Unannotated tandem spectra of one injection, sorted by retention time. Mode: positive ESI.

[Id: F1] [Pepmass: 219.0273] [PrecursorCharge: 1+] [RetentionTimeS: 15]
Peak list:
[84.9599:362]
[98.9754:537]
[116.9860:480]
[119.0192:132]
[128.9867:124]
[129.0034:459]
[134.9968:266]
[143.0191:191]
[146.9966:152]
[147.0140:1000]
[154.9419:236]
[155.0193:59]
[158.9967:158]
[159.0141:326]
[161.0297:161]
[172.9527:822]
[173.0296:143]
[176.9240:130]
[177.0072:122]
[177.0242:208]
[185.9684:89]
[190.9639:303]
[190.9890:242]
[194.9353:254]
[195.9684:91]
[196.0454:117]
[200.9726:150]
[219.0265:423]

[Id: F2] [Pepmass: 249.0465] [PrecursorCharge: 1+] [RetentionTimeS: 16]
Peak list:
[83.0219:38]
[101.0085:50]
[112.8958:36]
[119.0191:103]
[129.0034:524]
[131.0190:88]
[143.0191:387]
[147.0140:1000]
[153.0035:41]
[155.0191:339]
[159.0141:278]
[161.0297:276]
[170.0302:38]
[171.0140:141]
[173.0297:406]
[177.0246:189]
[183.0140:49]
[185.0297:89]
[185.1109:56]
[189.0246:536]
[191.0404:55]
[201.0247:37]
[203.0402:33]
[207.0352:74]
[219.0353:50]
[221.0512:94]
[231.0354:56]
[249.0459:590]

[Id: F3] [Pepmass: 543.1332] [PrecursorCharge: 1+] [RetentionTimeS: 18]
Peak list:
[61.9139:47]
[112.8963:164]
[152.8946:43]
[171.8869:45]
[212.8524:119]
[289.7803:40]
[318.9025:49]
[354.7033:51]
[488.6667:43]
[502.2410:45]
[543.1312:1000]

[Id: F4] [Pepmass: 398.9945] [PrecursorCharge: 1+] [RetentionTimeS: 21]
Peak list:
[158.9962:13]
[180.9746:141]
[198.9854:1000]
[210.9854:73]
[216.9961:186]
[219.0172:13]
[222.0015:18]
[228.9963:261]
[240.9962:210]
[247.0067:31]
[252.9961:40]
[254.9515:12]
[259.0069:91]
[271.0068:29]
[277.0171:11]
[301.0172:541]
[319.0274:80]

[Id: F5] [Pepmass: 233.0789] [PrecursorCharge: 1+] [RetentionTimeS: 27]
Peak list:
[56.9654:22]
[60.0564:16]
[70.0656:20]
[81.0332:18]
[84.9596:23]
[85.0283:22]
[85.0394:20]
[86.0970:33]
[99.0439:19]
[102.0621:18]
[128.0706:31]
[161.0129:23]
[163.0275:22]
[169.0475:46]
[173.0124:26]
[191.0222:36]
[199.1508:24]
[201.0736:52]
[205.0507:33]
[215.0893:1000]
[223.7539:18]
[233.0787:411]

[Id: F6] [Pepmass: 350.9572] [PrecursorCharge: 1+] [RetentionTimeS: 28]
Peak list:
[56.9654:34]
[70.0653:18]
[86.0968:18]
[136.9310:37]
[147.0333:24]
[154.9417:120]
[155.0012:146]
[171.9890:19]
[172.9527:202]
[173.0123:1000]
[189.0076:26]
[190.9632:79]
[191.0229:820]
[196.0282:33]
[207.0185:26]
[209.0344:31]
[231.0176:44]
[234.9083:26]
[252.9195:243]
[252.9785:492]
[267.1329:34]
[270.9303:186]
[270.9889:860]
[288.9966:23]
[294.0032:30]
[342.7647:21]

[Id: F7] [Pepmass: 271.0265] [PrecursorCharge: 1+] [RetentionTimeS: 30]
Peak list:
[56.9654:227]
[70.0655:47]
[129.0222:45]
[133.0172:155]
[136.9316:70]
[139.0502:108]
[147.0329:95]
[151.0280:134]
[154.9418:167]
[155.0018:97]
[170.0574:60]
[172.9525:457]
[173.0123:879]
[179.0070:49]
[190.9630:137]
[191.0227:948]
[191.0588:296]
[196.0294:54]
[209.0697:98]
[211.1087:51]
[229.0502:48]
[230.9939:62]
[239.0901:47]
[252.9182:126]
[252.9789:143]
[253.0699:49]
[254.0383:54]
[271.0252:1000]

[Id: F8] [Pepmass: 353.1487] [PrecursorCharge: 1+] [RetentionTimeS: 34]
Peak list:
[56.9654:46]
[83.9502:21]
[113.1400:20]
[133.0167:30]
[135.1137:23]
[151.0278:45]
[169.1379:19]
[172.9513:27]
[189.0435:93]
[191.0592:410]
[207.0534:35]
[209.0696:143]
[219.0543:1000]
[232.2817:21]
[237.0641:201]
[255.0484:271]
[273.0553:31]
[307.1421:187]

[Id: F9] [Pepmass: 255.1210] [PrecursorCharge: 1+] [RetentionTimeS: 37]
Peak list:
[68.9814:25]
[95.0490:48]
[97.0653:33]
[105.0700:30]
[108.0569:26]
[114.9641:28]
[121.0651:54]
[123.0801:44]
[137.0597:41]
[149.0597:32]
[165.0899:31]
[167.0698:48]
[172.9529:44]
[175.0812:69]
[177.0543:57]
[189.0435:28]
[191.1062:32]
[193.0494:44]
[193.0911:38]
[195.0650:34]
[197.0061:62]
[215.0176:53]
[219.1021:36]
[237.0755:87]
[237.1095:52]
[255.1208:1000]

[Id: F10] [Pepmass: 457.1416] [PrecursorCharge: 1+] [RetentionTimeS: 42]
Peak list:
[55.9392:49]
[62.9557:36]
[84.8920:53]
[128.9163:52]
[199.0647:146]
[217.0753:158]
[245.0690:65]
[267.0762:61]
[279.0310:154]
[297.0350:1000]
[315.0429:437]

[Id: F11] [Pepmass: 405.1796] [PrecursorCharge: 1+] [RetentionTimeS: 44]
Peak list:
[143.1826:34]
[194.0135:29]
[198.8437:30]
[199.0640:338]
[217.0750:585]
[227.0592:162]
[235.0855:79]
[245.0699:1000]
[247.9188:30]
[260.9092:36]
[261.0470:30]
[263.0799:96]
[341.1635:80]
[359.1748:102]
[386.0999:30]

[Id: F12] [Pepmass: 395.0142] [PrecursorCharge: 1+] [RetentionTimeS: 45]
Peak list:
[66.9270:21]
[83.0201:26]
[120.1582:27]
[125.0966:33]
[143.1068:60]
[154.9417:67]
[172.9522:79]
[190.9637:26]
[199.0647:151]
[217.0750:193]
[235.0860:45]
[238.9852:28]
[279.0306:253]
[297.0395:1000]
[315.0436:250]
[321.8051:26]
[345.7637:35]

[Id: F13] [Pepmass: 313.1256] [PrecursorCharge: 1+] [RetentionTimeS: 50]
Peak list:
[64.0963:55]
[143.1067:137]
[183.0996:151]
[217.0743:92]
[267.0517:168]
[295.0302:93]
[295.1158:111]
[313.1262:1000]

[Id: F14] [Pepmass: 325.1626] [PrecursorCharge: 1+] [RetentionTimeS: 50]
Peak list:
[70.0656:188]
[307.1501:62]
[325.1625:1000]

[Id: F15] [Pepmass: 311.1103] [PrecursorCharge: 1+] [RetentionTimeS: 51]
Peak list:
[70.0653:101]
[94.9486:80]
[172.9528:94]
[267.1187:130]
[311.1108:1000]

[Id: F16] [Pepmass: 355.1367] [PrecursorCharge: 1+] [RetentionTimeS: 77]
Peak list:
[109.0911:106]
[122.1152:123]
[127.0785:120]
[149.9863:124]
[205.0460:132]
[219.2405:140]
[240.1365:140]
[250.0815:171]
[337.1638:212]
[355.1357:1000]

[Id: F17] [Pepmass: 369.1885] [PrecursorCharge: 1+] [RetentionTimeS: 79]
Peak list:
[91.9043:56]
[112.1075:62]
[130.9784:56]
[240.1698:62]
[337.0889:82]
[359.0424:65]
[369.1894:1000]

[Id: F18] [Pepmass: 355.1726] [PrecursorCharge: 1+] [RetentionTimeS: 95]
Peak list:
[82.9889:40]
[250.0841:49]
[355.1735:1000]

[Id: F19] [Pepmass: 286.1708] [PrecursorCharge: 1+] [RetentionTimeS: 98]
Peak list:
[65.9192:47]
[119.1092:56]
[222.0624:61]
[226.0958:85]
[226.9653:70]
[244.9747:197]
[254.0894:193]
[255.7785:68]
[268.1598:113]
[286.1707:1000]

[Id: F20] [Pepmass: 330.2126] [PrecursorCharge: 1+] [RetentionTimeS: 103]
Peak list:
[55.9802:52]
[65.0090:69]
[87.0443:1000]
[88.0823:69]
[108.8864:69]
[175.0964:228]
[236.0708:70]

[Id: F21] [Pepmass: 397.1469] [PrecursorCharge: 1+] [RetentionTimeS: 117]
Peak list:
[63.0231:24]
[234.0853:88]
[235.0933:114]
[284.9874:30]
[397.1439:1000]

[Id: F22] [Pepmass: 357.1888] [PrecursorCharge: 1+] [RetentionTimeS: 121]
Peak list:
[69.0130:33]
[114.9688:34]
[123.0443:47]
[181.0461:48]
[185.0812:117]
[259.0652:60]
[283.1511:88]
[357.1890:1000]

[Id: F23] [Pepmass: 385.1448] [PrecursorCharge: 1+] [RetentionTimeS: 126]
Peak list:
[54.0297:8]
[79.9417:9]
[107.0493:13]
[167.0704:164]
[171.0801:19]
[187.0748:13]
[195.0600:12]
[199.0755:12]
[205.0854:17]
[231.1008:23]
[239.0884:13]
[283.1130:17]
[345.1538:16]
[367.2092:52]
[385.1439:1000]

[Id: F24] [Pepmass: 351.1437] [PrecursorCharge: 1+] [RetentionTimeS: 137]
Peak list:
[87.0444:311]
[167.0704:164]
[181.1015:102]
[193.0863:114]
[195.0809:120]
[196.0882:133]
[199.1118:95]
[204.0782:109]
[205.0859:118]
[207.0804:71]
[209.0970:169]
[211.1122:142]
[218.0938:75]
[224.0842:86]
[225.0929:172]
[227.1071:143]
[237.0917:119]
[239.1073:786]
[241.0856:73]
[243.1024:112]
[249.1136:78]
[255.1019:399]
[283.0970:1000]
[293.1367:154]
[303.1234:182]
[315.1234:742]
[333.1338:313]
[351.1412:735]

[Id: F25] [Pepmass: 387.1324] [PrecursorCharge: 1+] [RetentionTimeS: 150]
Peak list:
[108.9108:14]
[151.0393:19]
[153.0549:52]
[159.0814:19]
[169.0498:24]
[181.0502:25]
[195.0331:18]
[213.0438:240]
[217.0872:15]
[219.1022:41]
[231.0545:1000]
[249.0650:440]
[254.0703:48]
[254.1492:19]
[255.1532:67]
[286.0729:16]
[355.1209:18]
[369.1356:18]
[387.1349:370]

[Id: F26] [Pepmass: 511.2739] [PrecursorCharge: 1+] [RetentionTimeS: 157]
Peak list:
[73.9289:58]
[91.8899:63]
[100.0472:60]
[135.8534:71]
[170.1796:68]
[181.0506:109]
[262.0066:65]
[444.9290:79]
[479.2452:595]
[511.2746:1000]

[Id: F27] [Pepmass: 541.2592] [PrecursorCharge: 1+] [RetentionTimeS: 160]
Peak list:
[55.9796:77]
[60.9519:70]
[137.0600:106]
[181.0504:662]
[523.2739:1000]

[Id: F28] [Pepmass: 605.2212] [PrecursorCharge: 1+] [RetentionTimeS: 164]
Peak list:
[60.0521:11]
[69.0847:11]
[115.1528:14]
[134.8482:15]
[155.1753:15]
[181.0494:19]
[185.0423:90]
[189.0526:295]
[205.0457:23]
[223.2442:17]
[273.1483:16]
[309.0900:43]
[309.1244:20]
[427.1315:64]
[442.1613:95]
[443.1685:211]
[466.7969:15]
[605.2131:1000]

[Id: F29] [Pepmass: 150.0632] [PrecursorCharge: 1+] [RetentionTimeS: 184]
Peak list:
[95.0489:9]
[96.0523:19]
[105.0334:235]
[106.0366:787]
[150.0628:1000]

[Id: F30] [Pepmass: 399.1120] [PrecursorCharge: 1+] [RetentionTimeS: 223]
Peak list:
[56.9655:26]
[59.0498:29]
[67.0548:15]
[71.0496:16]
[81.0703:17]
[83.0860:16]
[99.0446:17]
[105.0338:16]
[107.0857:15]
[109.0648:14]
[125.0962:25]
[131.0018:18]
[149.0129:13]
[149.0593:31]
[149.0963:13]
[160.9918:22]
[179.0017:149]
[189.1124:18]
[193.0170:15]
[197.0124:1000]
[211.0280:26]
[215.0229:387]
[220.0286:32]
[237.0436:34]
[255.0552:16]
[295.0857:245]
[313.0966:56]
[399.1114:499]

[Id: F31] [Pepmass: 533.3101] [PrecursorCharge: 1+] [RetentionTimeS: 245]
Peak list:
[69.0339:61]
[81.0701:40]
[83.0491:67]
[93.0702:72]
[95.0492:92]
[95.0858:58]
[99.0443:57]
[105.0706:51]
[107.0855:106]
[109.1016:46]
[111.0809:66]
[123.0803:81]
[125.0965:52]
[135.0806:81]
[151.0753:53]
[165.0912:65]
[201.9072:45]
[205.0844:50]
[216.0257:46]
[217.1226:71]
[231.9297:49]
[255.9548:49]
[319.1524:69]
[333.1692:101]
[335.1878:52]
[417.2283:88]
[475.2722:71]
[533.3149:1000]

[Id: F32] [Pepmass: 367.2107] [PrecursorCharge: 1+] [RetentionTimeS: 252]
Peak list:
[71.0860:52]
[79.0544:68]
[81.0703:120]
[93.0700:93]
[95.0493:67]
[95.0856:112]
[99.0441:107]
[99.0808:72]
[107.0855:107]
[109.0651:61]
[109.1013:67]
[119.0861:61]
[121.1012:59]
[123.0805:89]
[125.0963:155]
[133.1010:75]
[137.0962:77]
[145.1015:66]
[149.0964:69]
[151.1118:100]
[155.1065:58]
[159.1177:61]
[180.9895:118]
[205.1214:56]
[275.2000:89]
[349.1988:107]
[349.2375:57]
[367.2097:1000]

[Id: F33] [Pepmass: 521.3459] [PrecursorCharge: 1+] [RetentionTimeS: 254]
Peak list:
[59.0499:92]
[71.0496:114]
[81.0703:159]
[83.0858:71]
[93.0699:109]
[97.0648:98]
[107.0858:164]
[109.0648:121]
[109.1010:111]
[119.0857:70]
[121.1016:140]
[123.0419:112]
[123.0807:98]
[125.0962:201]
[127.1119:108]
[133.1011:133]
[137.0958:91]
[145.1009:117]
[147.0806:80]
[149.0595:100]
[149.0964:75]
[151.1119:98]
[163.0756:79]
[163.1131:70]
[305.1368:74]
[333.1673:143]
[503.3326:73]
[521.3528:1000]

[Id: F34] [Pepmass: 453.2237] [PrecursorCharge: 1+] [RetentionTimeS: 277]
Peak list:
[79.0545:327]
[81.0701:12]
[93.0700:11]
[97.1013:12]
[107.0858:12]
[124.9998:12]
[125.0964:13]
[135.1168:20]
[149.0363:45]
[149.0600:39]
[161.0365:1000]
[163.1118:14]
[179.0469:42]
[197.0573:13]
[205.0993:19]
[217.0992:149]
[221.0581:33]
[227.1279:16]
[235.1097:30]
[239.0680:36]
[273.1618:81]
[277.1206:33]
[281.0799:15]
[295.1307:30]
[333.1829:32]
[337.1411:24]
[393.2040:27]

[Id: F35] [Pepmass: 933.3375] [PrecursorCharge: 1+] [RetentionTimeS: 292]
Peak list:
[95.0490:16]
[105.0337:72]
[117.0704:13]
[149.0599:414]
[160.9915:13]
[179.0014:63]
[190.9534:13]
[197.0123:399]
[205.0177:22]
[215.0228:166]
[223.0286:69]
[241.0391:39]
[249.0446:27]
[267.0544:333]
[285.0648:111]
[309.0443:24]
[327.0537:178]
[329.0042:19]
[345.0655:57]
[347.0109:52]
[353.0710:14]
[371.0805:405]
[389.0930:61]
[451.0371:515]
[469.0479:351]
[492.0638:27]
[619.2255:1000]
[620.2278:25]

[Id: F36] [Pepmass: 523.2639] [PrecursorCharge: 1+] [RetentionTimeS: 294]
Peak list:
[55.0184:47]
[57.0705:51]
[101.0235:39]
[107.0857:21]
[109.1012:21]
[125.0964:36]
[145.0051:75]
[149.0598:27]
[152.9950:128]
[162.9793:123]
[180.9899:599]
[188.9947:37]
[191.0104:54]
[199.0008:27]
[207.0055:50]
[216.9898:76]
[219.0058:139]
[235.0006:550]
[237.0528:82]
[244.9848:210]
[262.9955:1000]
[291.0614:24]
[293.1148:20]
[319.0579:200]
[337.0685:25]
[375.1208:83]
[393.1314:59]
[449.1947:70]

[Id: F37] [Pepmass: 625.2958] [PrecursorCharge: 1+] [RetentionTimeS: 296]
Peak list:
[67.0548:21]
[81.0704:16]
[91.0543:25]
[95.0859:21]
[107.0856:48]
[109.1010:22]
[119.0855:21]
[121.1012:17]
[125.0965:27]
[131.0857:1000]
[149.0365:16]
[149.0599:19]
[149.0970:17]
[189.0678:53]
[189.1112:18]
[201.0668:20]
[213.0679:414]
[227.1283:34]
[231.0783:43]
[269.1308:200]
[287.1415:40]
[311.1280:34]
[325.1931:137]
[337.1057:68]
[343.2035:33]
[373.2285:52]
[385.2142:25]
[437.1823:18]

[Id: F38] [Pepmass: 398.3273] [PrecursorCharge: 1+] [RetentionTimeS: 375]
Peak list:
[57.0704:156]
[60.0450:355]
[67.0547:71]
[69.0704:90]
[71.0494:119]
[71.0859:88]
[73.0288:97]
[81.0702:153]
[83.0859:73]
[93.0700:92]
[95.0856:126]
[98.0602:634]
[99.0442:1000]
[100.0757:104]
[107.0857:77]
[109.1012:101]
[121.1014:84]
[140.0707:159]
[160.1206:76]
[264.2686:400]
[265.2526:210]
[282.2800:164]
[300.2917:125]
[332.2955:87]
[344.2948:85]
[362.3054:279]
[380.3158:710]
[398.3305:910]

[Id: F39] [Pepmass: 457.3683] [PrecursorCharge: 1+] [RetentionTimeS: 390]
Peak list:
[57.0705:1000]
[69.0704:129]
[81.0701:129]
[95.0857:405]
[107.0856:248]
[109.1013:356]
[119.0858:145]
[121.1013:333]
[123.1171:193]
[133.1012:207]
[135.1171:203]
[137.1329:121]
[149.0964:122]
[149.1331:146]
[151.0030:120]
[159.1172:119]
[161.1328:117]
[169.0138:228]
[175.1486:160]
[187.1488:111]
[189.1644:131]
[197.0085:395]
[215.0190:160]
[233.0294:347]
[233.1912:111]
[287.2371:103]
[421.3478:494]
[439.3613:345]

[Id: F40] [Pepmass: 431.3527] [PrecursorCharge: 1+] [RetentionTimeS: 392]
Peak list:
[57.0704:257]
[69.0703:292]
[71.0859:374]
[81.0701:1000]
[83.0858:225]
[85.1013:305]
[93.0699:252]
[95.0856:528]
[97.1013:166]
[107.0857:216]
[109.1014:288]
[111.0807:167]
[121.1012:304]
[123.1169:202]
[133.1015:170]
[135.1170:504]
[145.1017:149]
[147.1163:141]
[149.1328:306]
[163.1482:375]
[177.1641:141]
[187.1485:143]
[275.2737:497]
[355.3024:137]
[367.3354:265]
[385.3477:236]
[413.3411:331]
[431.3552:931]

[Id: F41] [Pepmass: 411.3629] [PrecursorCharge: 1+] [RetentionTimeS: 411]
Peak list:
[55.0548:312]
[57.0705:479]
[69.0703:574]
[71.0860:424]
[81.0700:946]
[83.0859:1000]
[85.1013:274]
[95.0856:736]
[97.1014:295]
[105.0697:209]
[107.0858:342]
[109.1012:694]
[119.0859:331]
[121.1015:414]
[123.1168:370]
[133.1012:359]
[135.1168:339]
[137.1329:200]
[145.1014:267]
[147.1172:494]
[149.1330:198]
[157.1015:460]
[159.1173:396]
[161.1327:726]
[163.1483:229]
[197.1318:296]
[211.1484:236]
[393.3553:723]

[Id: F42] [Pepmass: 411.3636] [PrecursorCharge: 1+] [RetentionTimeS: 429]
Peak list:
[57.0704:229]
[67.0546:109]
[69.0703:257]
[71.0860:203]
[81.0701:425]
[83.0858:150]
[85.1015:127]
[95.0856:447]
[97.1013:127]
[105.0699:138]
[107.0856:195]
[109.0648:173]
[109.1011:294]
[111.1171:102]
[119.0859:138]
[121.1013:138]
[123.1169:164]
[133.1012:109]
[135.1170:139]
[145.1014:115]
[147.1170:154]
[157.1016:183]
[159.1175:129]
[175.1120:115]
[187.1482:102]
[253.1960:129]
[393.3516:368]
[411.3657:1000]

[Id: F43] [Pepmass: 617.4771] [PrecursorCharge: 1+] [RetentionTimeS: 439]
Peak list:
[59.0497:96]
[63.9811:60]
[70.0000:60]
[133.0856:67]
[209.1386:69]
[319.2262:232]
[333.1696:82]
[335.2197:225]
[617.4792:1000]

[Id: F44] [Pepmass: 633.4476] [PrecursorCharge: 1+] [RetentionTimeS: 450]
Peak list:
[57.0248:36]
[86.0876:35]
[95.0861:52]
[105.0913:34]
[191.1207:38]
[211.0945:1000]
[270.0079:42]
[445.3452:158]
[633.4489:658]

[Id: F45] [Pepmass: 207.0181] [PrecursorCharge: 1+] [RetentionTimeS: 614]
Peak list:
[84.9458:11]
[102.9564:12]
[115.9642:1000]
[116.9720:58]
[133.9747:406]
[138.9801:16]
[142.9750:17]
[156.9908:70]
[165.1139:12]
[165.9911:75]
[184.0017:161]
[207.0175:13]

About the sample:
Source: Homo sapiens
Acquired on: Q Exactive
Time: day 1
Clinical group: Staphylococcus aureus device infection
Material: saliva swab
Method: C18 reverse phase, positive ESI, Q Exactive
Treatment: bacteriophage therapy with antibiotics
Extract: methanol-water (4:1)
Data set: Bacteriophage
MassIVE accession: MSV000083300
